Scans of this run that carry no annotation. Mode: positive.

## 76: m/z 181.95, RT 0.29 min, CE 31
strong (>30%): 135.11 134.12 133.16
medium (5-30%): 164.03 163.27 154.11 138.15 136.09

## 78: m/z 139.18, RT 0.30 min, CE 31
strong (>30%): 121.09
medium (5-30%): 95.15 83.10
weak (<5%): 93.19 81.15

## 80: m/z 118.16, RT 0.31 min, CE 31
strong (>30%): 100.07 72.10
medium (5-30%): 118.13 101.14 99.07 90.14 86.23 76.15 75.09 59.24
weak (<5%): 91.18 89.32 58.23

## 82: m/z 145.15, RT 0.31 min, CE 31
strong (>30%): 127.06 85.12
medium (5-30%): 103.18 86.19

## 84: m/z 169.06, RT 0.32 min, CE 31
strong (>30%): 151.09 141.12
medium (5-30%): 152.13 150.26 140.31 123.15 109.12 107.12

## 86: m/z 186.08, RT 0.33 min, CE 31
strong (>30%): 170.08 169.13 168.25 167.07 110.12
medium (5-30%): 158.17 157.11 150.95 149.23 143.03 140.17 139.13 123.19 120.05 104.14 95.00 77.06
weak (<5%): 111.15

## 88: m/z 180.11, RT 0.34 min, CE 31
strong (>30%): 163.11 162.04 134.16 133.15
medium (5-30%): 161.01 152.09 151.06 138.17 135.14
weak (<5%): 132.09

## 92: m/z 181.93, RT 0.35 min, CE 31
strong (>30%): 135.14 134.17 133.17
medium (5-30%): 164.08 163.25 154.16 138.21 136.16

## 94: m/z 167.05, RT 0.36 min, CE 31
strong (>30%): 149.12 148.26 139.10 121.10 120.22
medium (5-30%): 150.19 138.12 136.08 135.15 125.20 124.15 123.14 122.12 119.19 111.12 109.19 107.22 105.15
weak (<5%): 131.28 130.34 126.16 81.18

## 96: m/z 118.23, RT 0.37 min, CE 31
strong (>30%): 100.14 72.11
medium (5-30%): 118.14 101.18 99.10 91.11 90.18 86.20 76.15 75.16 59.19
weak (<5%): 60.23 58.15

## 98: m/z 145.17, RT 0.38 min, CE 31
strong (>30%): 127.09 85.13
medium (5-30%): 86.13
weak (<5%): 103.13

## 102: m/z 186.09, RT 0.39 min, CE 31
strong (>30%): 170.09 169.05 168.19 167.08 110.12
medium (5-30%): 158.24 157.25 151.16 149.11 143.02 139.21 138.08 123.25 120.11 104.06 95.10 77.06
weak (<5%): 140.15

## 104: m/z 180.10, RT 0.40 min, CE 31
strong (>30%): 163.06 162.05 134.15 133.14
medium (5-30%): 161.08 152.11 150.96 138.16 135.12 132.31

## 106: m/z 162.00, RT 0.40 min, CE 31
strong (>30%): 145.14 144.05 143.13 119.10
medium (5-30%): 146.00 135.09 134.11 133.11 132.03 131.16 129.81 121.14 118.17 117.03 116.14 115.10 105.01 91.06 87.11 86.26
weak (<5%): 97.08

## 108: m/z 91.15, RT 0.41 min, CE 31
strong (>30%): 73.12

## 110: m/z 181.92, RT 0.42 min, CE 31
strong (>30%): 135.13 134.15 133.13
medium (5-30%): 164.01 163.09 154.16 138.21 136.17
weak (<5%): 165.04 162.00

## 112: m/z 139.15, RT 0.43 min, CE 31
strong (>30%): 121.11
medium (5-30%): 95.24 83.14
weak (<5%): 81.10

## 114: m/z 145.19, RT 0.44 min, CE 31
strong (>30%): 127.08 85.15
medium (5-30%): 103.17 86.19

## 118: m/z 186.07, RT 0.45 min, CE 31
strong (>30%): 170.09 169.05 168.22 167.13 110.08
medium (5-30%): 157.11 151.15 149.10 142.98 140.14 139.14 123.05 120.10 104.10 95.12 77.18
weak (<5%): 158.26 125.03 111.08

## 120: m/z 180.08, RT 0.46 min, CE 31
strong (>30%): 163.16 162.01 134.13 133.11
medium (5-30%): 161.06 152.12 151.03 138.20 135.19 132.08

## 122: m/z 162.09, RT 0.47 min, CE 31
strong (>30%): 145.03 144.03 143.06 132.02
medium (5-30%): 146.04 135.18 134.17 133.17 131.04 130.09 129.23 121.19 119.08 118.20 117.14 116.13 115.07 105.06 101.18 91.12 87.04 86.12

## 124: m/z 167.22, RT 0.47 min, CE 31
strong (>30%): 150.10 149.06 139.09 121.09
medium (5-30%): 148.26 140.16 138.07 137.05 134.93 131.18 130.10 126.19 125.12 124.12 123.08 119.98 109.26 107.08 105.12 95.05
weak (<5%): 111.11 93.20

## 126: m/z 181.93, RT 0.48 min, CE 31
strong (>30%): 135.12 134.13 133.18
medium (5-30%): 164.03 163.15 154.09 138.27 136.12

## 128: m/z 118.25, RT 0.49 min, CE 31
strong (>30%): 100.09 72.12
medium (5-30%): 118.11 101.16 99.11 91.21 90.13 76.18 75.05 59.18 58.16
weak (<5%): 73.22

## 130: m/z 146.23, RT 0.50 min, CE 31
strong (>30%): 129.12 72.15
medium (5-30%): 127.11 112.17 85.14 75.15

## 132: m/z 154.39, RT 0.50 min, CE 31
strong (>30%): 137.08 135.96
medium (5-30%): 127.14 126.16 110.25 109.19 108.15 96.12 95.24 93.10
weak (<5%): 113.22 112.08

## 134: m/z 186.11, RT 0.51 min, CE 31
strong (>30%): 169.99 169.09 168.25 167.07 110.17
medium (5-30%): 158.21 157.07 151.03 149.17 142.79 140.16 139.16 123.20 120.03 104.15 95.12 77.18
weak (<5%): 141.05 138.19 126.18 111.10

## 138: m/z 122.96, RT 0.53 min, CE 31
strong (>30%): 105.17 95.16 81.16 79.14
medium (5-30%): 123.10 114.69 113.76 104.39 103.41 100.21 96.14 94.22 67.22 57.21

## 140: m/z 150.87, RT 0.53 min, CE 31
strong (>30%): 132.99
medium (5-30%): 132.04 123.12 109.08 107.14

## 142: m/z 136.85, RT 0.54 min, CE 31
strong (>30%): 119.01 118.05
medium (5-30%): 128.13 121.14 117.37 109.07 108.07 104.11 95.18 93.06 81.10
weak (<5%): 107.32 103.05 100.09 91.09

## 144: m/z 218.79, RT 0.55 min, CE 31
strong (>30%): 200.93

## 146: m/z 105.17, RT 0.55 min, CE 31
strong (>30%): 87.13

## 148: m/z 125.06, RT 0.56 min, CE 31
strong (>30%): 115.25 84.96
medium (5-30%): 109.47 108.09 107.09 106.44 101.66 98.22 97.14 82.12
weak (<5%): 93.15 91.19

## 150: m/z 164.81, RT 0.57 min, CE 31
strong (>30%): 146.98 145.98 133.95 131.98
medium (5-30%): 165.06 150.07 137.04 136.04 135.13 132.97 131.00 123.19 122.20 121.09 120.25 119.04 118.09 117.19 108.14 107.14

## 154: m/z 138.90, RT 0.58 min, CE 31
strong (>30%): 121.15
medium (5-30%): 122.04 120.50 111.12 110.02 109.10 96.26 95.16 93.03 83.17 81.19
weak (<5%): 97.16 94.03

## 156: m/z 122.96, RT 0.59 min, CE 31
strong (>30%): 123.04 95.10 81.13 79.14
medium (5-30%): 105.31 104.51 103.40 102.16 101.27 94.09 67.16 57.18
weak (<5%): 100.17 95.91 58.39

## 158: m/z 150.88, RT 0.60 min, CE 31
strong (>30%): 133.03
medium (5-30%): 132.20 126.93 123.14 109.20 107.12

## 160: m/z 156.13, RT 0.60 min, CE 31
strong (>30%): 110.25

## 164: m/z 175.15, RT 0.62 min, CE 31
strong (>30%): 158.12 157.14 130.13 116.11 60.09
medium (5-30%): 112.16 70.17
weak (<5%): 114.16

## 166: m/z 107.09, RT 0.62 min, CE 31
strong (>30%): 106.97
medium (5-30%): 89.09 79.08 61.25
weak (<5%): 74.28

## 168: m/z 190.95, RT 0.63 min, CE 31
strong (>30%): 122.93

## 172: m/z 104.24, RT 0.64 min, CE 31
strong (>30%): 104.10 60.19
weak (<5%): 58.19

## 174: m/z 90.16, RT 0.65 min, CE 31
strong (>30%): 72.05

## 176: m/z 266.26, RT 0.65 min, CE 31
strong (>30%): 104.13
medium (5-30%): 171.01 105.20

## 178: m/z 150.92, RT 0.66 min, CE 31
strong (>30%): 132.07 104.18
medium (5-30%): 134.17 133.11 130.11 123.19 107.18 102.07 86.10
weak (<5%): 109.08

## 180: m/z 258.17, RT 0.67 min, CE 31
strong (>30%): 104.16

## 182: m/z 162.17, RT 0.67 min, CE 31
strong (>30%): 103.03 102.14 60.12
medium (5-30%): 85.10
weak (<5%): 104.19

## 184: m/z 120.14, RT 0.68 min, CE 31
strong (>30%): 102.04 74.12

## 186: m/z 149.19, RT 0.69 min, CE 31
strong (>30%): 130.06
medium (5-30%): 131.07 102.09

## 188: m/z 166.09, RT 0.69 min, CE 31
strong (>30%): 149.01 75.05 74.10
medium (5-30%): 147.89 131.11 56.19
weak (<5%): 102.14

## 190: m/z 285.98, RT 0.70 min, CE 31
strong (>30%): 268.00
medium (5-30%): 90.09

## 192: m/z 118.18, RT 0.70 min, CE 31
strong (>30%): 60.12 59.07
medium (5-30%): 118.21

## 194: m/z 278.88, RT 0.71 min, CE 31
strong (>30%): 260.92
medium (5-30%): 221.24

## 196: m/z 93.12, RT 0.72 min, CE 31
strong (>30%): 75.18
medium (5-30%): 57.12

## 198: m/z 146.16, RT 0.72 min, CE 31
strong (>30%): 87.12 60.13
medium (5-30%): 127.07 85.11

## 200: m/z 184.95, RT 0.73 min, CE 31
strong (>30%): 93.06

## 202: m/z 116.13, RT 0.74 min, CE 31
strong (>30%): 70.10

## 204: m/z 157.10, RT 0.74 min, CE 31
strong (>30%): 111.07
weak (<5%): 112.06

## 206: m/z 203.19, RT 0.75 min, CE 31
strong (>30%): 158.11 116.10 88.13
medium (5-30%): 172.17 159.15 133.22 115.29 70.19
weak (<5%): 185.18

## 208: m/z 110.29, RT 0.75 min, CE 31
strong (>30%): 83.13 82.04
medium (5-30%): 110.30

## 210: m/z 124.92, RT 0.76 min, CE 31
strong (>30%): 107.17 97.11
medium (5-30%): 125.02 115.85 109.28 108.15 106.17 96.19 84.06 83.21 82.13 81.14 80.13 69.17 68.18
weak (<5%): 98.28 62.15

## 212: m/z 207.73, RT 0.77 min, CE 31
strong (>30%): 190.06 189.08 88.15
medium (5-30%): 199.23 179.09 164.18 162.14 161.07 159.16 134.10 133.20 103.09
weak (<5%): 191.14 171.08 160.10 151.12 116.13

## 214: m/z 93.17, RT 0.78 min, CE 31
strong (>30%): 75.15
medium (5-30%): 57.12

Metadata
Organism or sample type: Rattus norvegicus
MS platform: Thermo Q Exactive Orbitrap
Material: brain tissue
Method: positive mode, reversed phase C18-PFP
Sample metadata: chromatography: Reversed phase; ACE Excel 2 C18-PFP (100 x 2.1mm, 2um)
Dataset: Cocaine administration and withdrawal
